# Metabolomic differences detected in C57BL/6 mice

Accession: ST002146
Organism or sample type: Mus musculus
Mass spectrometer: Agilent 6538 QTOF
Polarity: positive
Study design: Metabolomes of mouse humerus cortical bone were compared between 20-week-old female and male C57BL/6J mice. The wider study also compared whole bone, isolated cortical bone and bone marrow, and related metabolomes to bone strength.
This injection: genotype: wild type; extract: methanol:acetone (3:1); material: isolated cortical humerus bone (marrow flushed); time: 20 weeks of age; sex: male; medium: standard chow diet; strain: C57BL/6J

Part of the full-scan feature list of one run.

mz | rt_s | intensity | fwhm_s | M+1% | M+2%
403.730 | 292 | 3.5e3 | 7 | - | -
741.511 | 292 | 3.4e3 | 11 | - | -
289.178 | 292 | 3.2e3 | 18 | - | -
432.115 | 292 | 3.2e3 | 10 | - | -
286.123 | 292 | 2.8e3 | 5 | - | -
441.119 | 292 | 2.7e3 | 7 | - | -
411.721 | 292 | 2.4e3 | 5 | - | -
449.138 | 292 | 2.3e3 | 26 | - | -
470.073 | 292 | 2.1e3 | 8 | - | -
446.232 | 292 | 1.7e3 | 8 | - | -
784.476 | 293 | 7.5e3 | 11 | 44 | -
453.164 | 293 | 5.9e3 | 33 | - | -
742.525 | 293 | 5.3e3 | 5 | - | -
582.243 | 293 | 4.7e3 | 10 | - | -
403.206 | 293 | 3.9e3 | 10 | - | -
149.055 | 293 | 3.7e3 | 11 | - | -
454.164 | 293 | 3.2e3 | 10 | - | -
700.519 | 293 | 3.0e3 | 8 | - | -
260.139 | 293 | 2.9e3 | 14 | - | -
604.207 | 293 | 2.7e3 | 5 | - | -
282.183 | 293 | 2.6e3 | 15 | - | -
696.420 | 293 | 2.1e3 | 8 | - | -
616.234 | 293 | 2.1e3 | 7 | - | -
790.967 | 293 | 1.5e3 | 8 | - | -
420.247 | 294 | 7.1e3 | 12 | 23 | -
453.157 | 294 | 6.4e3 | 16 | - | -
311.217 | 294 | 5.6e3 | 5 | - | -
395.222 | 294 | 5.4e3 | 10 | - | -
845.404 | 294 | 4.7e3 | 8 | 51 | -
326.210 | 294 | 4.6e3 | 12 | - | -
177.162 | 294 | 4.0e3 | 19 | - | -
464.278 | 294 | 3.4e3 | 14 | - | -
379.209 | 294 | 3.2e3 | 8 | - | -
190.102 | 294 | 3.2e3 | 12 | - | -
385.260 | 294 | 3.1e3 | 7 | - | -
632.231 | 294 | 2.9e3 | 8 | - | -
738.493 | 294 | 2.7e3 | 11 | - | -
702.527 | 294 | 2.6e3 | 11 | - | -
728.547 | 294 | 2.5e3 | 14 | 63 | -
291.151 | 294 | 2.1e3 | 7 | - | -
568.239 | 294 | 2.1e3 | 7 | - | -
283.084 | 294 | 1.5e3 | 5 | - | -
702.398 | 294 | 1.5e3 | 11 | - | -
760.477 | 294 | 1.4e3 | 11 | - | -
728.406 | 296 | 8.3e3 | 10 | 78 | -
716.515 | 296 | 5.2e3 | 8 | 29 | -
370.235 | 296 | 4.9e3 | 11 | - | -
426.207 | 296 | 4.6e3 | 10 | 51 | -
736.387 | 296 | 4.3e3 | 12 | 57 | -
233.146 | 296 | 3.8e3 | 11 | - | -
702.536 | 296 | 2.7e3 | 10 | - | -
213.119 | 296 | 2.3e3 | 15 | - | -
710.384 | 296 | 1.6e3 | 12 | - | -
170.169 | 296 | 1.6e3 | 8 | - | -
538.188 | 296 | 1.6e3 | 7 | - | -
838.512 | 296 | 1.4e3 | 10 | - | -
245.133 | 296 | 1.3e3 | 12 | - | -
230.155 | 297 | 9.1e3 | 20 | - | -
317.153 | 297 | 7.9e3 | 10 | - | -
585.369 | 297 | 7.9e3 | 8 | 40 | -
129.098 | 297 | 7.6e3 | 7 | - | -
356.223 | 297 | 6.8e3 | 7 | - | -
829.433 | 297 | 4.4e3 | 7 | - | -
220.059 | 297 | 4.1e3 | 20 | - | -
143.078 | 297 | 3.3e3 | 11 | - | -
441.323 | 297 | 3.2e3 | 10 | - | -
725.930 | 297 | 2.4e3 | 7 | - | -
458.287 | 297 | 2.4e3 | 8 | - | -
530.030 | 297 | 2.4e3 | 7 | - | -
641.287 | 297 | 1.9e3 | 27 | - | -
332.947 | 297 | 1.9e3 | 10 | - | -
221.144 | 297 | 1.7e3 | 11 | - | -
597.268 | 297 | 1.6e3 | 8 | - | -
620.134 | 297 | 1.3e3 | 12 | - | -
347.287 | 298 | 8.1e3 | 11 | - | -
489.113 | 298 | 8.1e3 | 23 | 22 | -
173.199 | 298 | 7.5e3 | 10 | - | -
112.895 | 298 | 7.5e3 | 29 | - | -
185.953 | 298 | 7.3e3 | 29 | - | -
720.421 | 298 | 7.0e3 | 10 | 98 | -
540.207 | 298 | 6.6e3 | 11 | 30 | -
214.222 | 298 | 5.6e3 | 8 | - | -
156.135 | 298 | 5.1e3 | 11 | - | -
287.932 | 298 | 4.4e3 | 14 | - | -
339.015 | 298 | 4.4e3 | 8 | - | -
268.268 | 298 | 4.0e3 | 10 | - | -
483.354 | 298 | 3.7e3 | 10 | - | -
171.182 | 298 | 2.9e3 | 49 | - | -
717.940 | 298 | 2.8e3 | 12 | - | -
348.286 | 298 | 2.5e3 | 8 | - | -
567.982 | 298 | 2.5e3 | 11 | - | -
153.086 | 298 | 2.3e3 | 10 | - | -
289.930 | 298 | 1.9e3 | 12 | - | -
303.904 | 298 | 1.5e3 | 8 | - | -
360.998 | 300 | 8.2e3 | 11 | - | -
185.958 | 300 | 8.1e3 | 19 | - | -
376.970 | 300 | 7.7e3 | 11 | - | -
420.989 | 300 | 7.2e3 | 8 | - | -
307.254 | 300 | 7.1e3 | 7 | - | -
405.017 | 300 | 6.5e3 | 11 | - | -
